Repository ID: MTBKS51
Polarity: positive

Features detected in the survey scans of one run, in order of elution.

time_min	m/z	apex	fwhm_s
5.30	335.051	7.9e1	5
5.31	237.108	1.2e2	5
5.33	823.300	9.4e1	4
5.35	839.297	1.4e2	6
5.36	824.308	4.8e1	6
5.36	335.055	4.4e1	6
5.40	502.150	1.4e2	5
5.40	141.959	8.3e1	53
5.40	692.077	5.0e1	4
5.40	638.223	4.4e1	8
5.41	207.062	1.5e2	6
5.41	624.200	8.5e1	3
5.41	541.175	5.8e1	4
5.41	1207.284	4.8e1	5
5.42	559.153	8.0e1	6
5.42	557.151	5.9e1	5
5.42	615.137	4.8e1	5
5.42	503.155	4.5e1	3
5.43	631.120	6.1e1	7
5.45	662.255	4.6e1	4
5.45	662.242	6.1e1	4
5.47	525.161	5.1e1	5
5.51	154.987	4.3e1	13
5.52	624.206	7.2e1	7
5.63	442.079	5.6e1	4
5.68	202.122	1.4e2	6
5.71	665.259	1.0e2	7
5.71	207.151	4.6e1	7
5.71	649.252	4.4e1	4
5.73	207.063	1.6e2	7
5.73	646.073	7.3e1	5
5.73	647.090	6.3e1	9
5.73	615.143	5.9e1	5
5.73	610.187	5.0e1	13
5.73	624.200	4.4e1	7
5.73	617.124	6.3e1	8
5.74	351.099	1.0e2	6
5.75	809.284	6.9e1	6
5.81	128.951	7.6e1	50
5.82	102.013	5.5e1	55
